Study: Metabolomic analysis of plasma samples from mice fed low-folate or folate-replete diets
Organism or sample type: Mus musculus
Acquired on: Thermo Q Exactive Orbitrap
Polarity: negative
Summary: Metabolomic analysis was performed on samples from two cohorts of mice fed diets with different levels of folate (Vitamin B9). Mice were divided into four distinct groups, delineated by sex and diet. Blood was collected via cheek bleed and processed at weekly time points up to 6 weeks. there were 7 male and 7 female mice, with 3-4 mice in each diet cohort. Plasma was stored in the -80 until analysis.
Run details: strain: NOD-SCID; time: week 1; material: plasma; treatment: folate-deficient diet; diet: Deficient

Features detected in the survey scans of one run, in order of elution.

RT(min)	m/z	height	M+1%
10.04	329.109	6.1e4	-
10.04	379.122	4.8e4	-
10.04	162.049	4.6e4	-
10.06	182.044	1.4e5	-
10.06	334.119	1.3e5	-
10.06	251.004	4.1e4	-
10.06	227.093	3.2e4	-
10.08	115.040	4.1e5	-
10.08	136.038	3.3e5	-
10.08	245.013	2.7e5	11
10.08	115.004	1.3e5	-
10.08	242.997	5.7e4	-
10.08	356.101	4.3e4	-
10.08	222.036	3.8e4	-
10.08	287.050	3.7e4	-
10.10	136.044	3.7e5	18
10.10	92.048	3.4e5	-
10.10	133.028	2.8e5	-
10.10	297.071	1.7e5	-
10.10	154.012	1.5e5	-
10.10	292.061	1.3e5	-
10.10	119.030	8.9e4	-
10.10	139.045	8.8e4	-
10.10	94.982	7.2e4	-
10.10	624.148	6.0e4	-
10.10	383.974	5.9e4	-
10.10	311.007	5.6e4	-
10.10	320.092	5.5e4	-
10.10	218.068	3.6e4	-
10.10	348.130	3.6e4	-
10.10	284.038	3.4e4	-
10.12	159.023	3.8e5	-
10.12	119.017	1.9e5	-
10.12	479.158	5.6e4	-
10.12	74.025	4.8e4	-
10.12	264.988	3.7e4	-
10.12	243.063	3.6e4	-
10.12	266.035	3.6e4	-
10.12	419.012	3.4e4	-
10.12	466.962	3.3e4	-
10.12	111.045	3.2e4	-
10.14	137.037	8.4e4	-
10.14	199.016	8.2e4	-
10.14	172.010	7.4e4	-
10.14	331.037	6.4e4	-
10.14	194.005	4.8e4	-
10.14	194.013	4.2e4	-
10.14	174.997	3.7e4	-
10.14	368.085	3.2e4	-
10.16	139.007	3.1e5	-
10.16	326.962	2.0e5	-
10.16	388.984	1.2e5	-
10.16	240.001	4.8e4	-
10.16	272.055	3.4e4	-
10.16	822.583	3.3e4	-
10.18	248.984	1.7e5	-
10.18	192.989	1.2e5	-
10.18	212.963	1.1e5	-
10.18	216.831	1.0e5	-
10.18	404.939	5.6e4	-
10.18	335.063	5.4e4	-
10.18	343.996	5.0e4	-
10.18	77.970	3.3e4	-
10.19	264.041	1.2e5	-
10.19	254.034	1.1e5	-
10.19	229.012	6.6e4	-
10.19	241.095	5.9e4	-
10.19	168.837	4.0e4	-
10.19	214.971	3.6e4	-
10.19	216.811	3.5e4	-
10.19	296.764	3.3e4	-
10.21	268.087	1.1e5	-
10.21	170.834	5.7e4	-
10.21	218.811	5.7e4	-
10.21	411.091	5.2e4	-
10.21	220.937	4.7e4	-
10.21	220.808	4.6e4	-
10.23	208.935	3.1e5	-
10.23	164.057	2.3e5	-
10.23	286.912	1.9e5	-
10.23	310.903	1.6e5	-
10.23	370.870	4.6e4	-
10.23	294.889	3.7e4	-
10.25	210.932	1.3e5	-
10.25	233.925	1.2e5	-
10.25	278.001	6.1e4	-
10.25	320.896	5.0e4	-
10.25	174.962	5.0e4	-
10.27	156.944	1.2e5	-
10.27	288.909	8.5e4	-
10.27	277.057	8.4e4	-
10.27	648.203	3.5e4	-
10.27	287.912	3.5e4	-
10.29	296.087	2.8e5	8
10.29	190.018	7.8e4	-
10.29	256.094	7.1e4	-
10.29	235.954	3.4e4	-
10.29	363.984	3.3e4	-
10.31	122.025	1.3e5	-
10.31	318.069	6.9e4	-
10.31	467.142	4.9e4	-
10.31	313.932	3.9e4	-
10.33	174.955	2.3e5	-
10.33	166.015	2.1e5	-
10.33	292.892	2.1e5	-
10.33	210.029	2.0e5	-
10.33	203.068	1.8e5	-
10.33	112.041	1.3e5	-
10.33	357.105	1.0e5	-
10.33	78.959	8.8e4	-
10.33	94.982	7.8e4	-
10.33	259.023	4.2e4	-
10.33	292.768	3.7e4	-
10.33	377.205	3.4e4	-
10.35	173.958	3.2e5	-
10.35	185.057	1.5e5	-
10.35	133.015	1.5e5	-
10.35	232.011	1.2e5	-
10.35	225.050	5.4e4	-
10.35	296.039	5.1e4	-
10.35	192.019	4.4e4	-
10.35	243.099	3.5e4	-
10.37	303.132	3.8e5	11
10.37	203.835	2.5e5	-
10.37	193.036	2.3e5	-
10.37	155.947	1.5e5	18
10.37	234.922	8.6e4	-
10.37	294.766	4.5e4	-
10.37	325.114	4.5e4	-
10.37	396.866	4.0e4	-
10.39	175.025	1.5e5	-
10.39	251.004	1.2e5	-
10.39	328.982	7.5e4	-
10.39	250.008	3.5e4	-
10.39	141.067	3.3e4	-
10.41	222.008	1.9e5	-
10.41	122.968	9.5e4	-
10.41	188.940	7.4e4	-
10.43	95.980	2.5e5	-
10.43	73.030	1.3e5	-
10.43	293.892	4.6e4	-
10.43	337.899	4.2e4	-
10.43	328.926	3.7e4	-
10.43	174.052	3.4e4	-
10.45	298.914	8.6e4	-
10.45	206.047	7.9e4	-
10.45	156.955	5.8e4	-
10.45	335.903	5.7e4	-
10.45	259.921	5.1e4	-
10.45	222.916	4.9e4	-
10.45	134.961	4.2e4	-
10.45	206.950	3.5e4	-
10.47	134.973	8.6e4	-
10.47	258.039	8.1e4	-
10.47	228.932	7.5e4	-
10.47	280.904	5.9e4	-
10.47	140.978	5.6e4	-
10.47	140.966	4.4e4	-
10.49	205.833	2.6e5	-
10.49	336.899	1.8e5	-
10.49	406.903	6.0e4	-
10.49	260.024	5.6e4	-
10.49	391.983	4.8e4	-
10.49	74.994	4.6e4	-
10.49	380.863	3.2e4	-
10.51	258.921	2.5e5	-
10.51	162.961	1.2e5	-
10.51	194.940	1.2e5	-
10.51	83.014	1.1e5	-
10.51	358.881	8.4e4	-
10.51	364.986	6.3e4	-
10.51	204.914	6.0e4	-
10.51	180.959	4.9e4	-
10.51	210.034	3.3e4	-
10.53	468.960	8.0e4	-
10.53	460.974	4.3e4	-
10.55	390.982	3.5e5	-
10.55	442.963	2.0e5	20
10.55	198.955	1.8e5	-
10.55	284.975	8.9e4	-
10.55	389.986	7.8e4	-
10.55	408.993	5.9e4	-
10.55	188.987	5.7e4	-
10.55	313.005	5.5e4	-
10.55	192.974	3.4e4	-
10.55	382.997	3.3e4	-
10.57	111.009	4.0e5	6
10.57	85.030	2.9e5	-
10.57	71.014	9.7e4	-
10.57	231.052	9.3e4	-
10.57	276.932	9.0e4	-
10.57	253.050	9.0e4	-
10.57	294.994	6.7e4	-
10.57	520.940	5.5e4	-
10.57	130.999	5.3e4	-
10.57	149.034	5.0e4	-
10.57	312.110	3.5e4	-
10.59	99.009	2.4e5	-
10.59	282.107	5.1e4	-
10.59	206.997	3.6e4	-
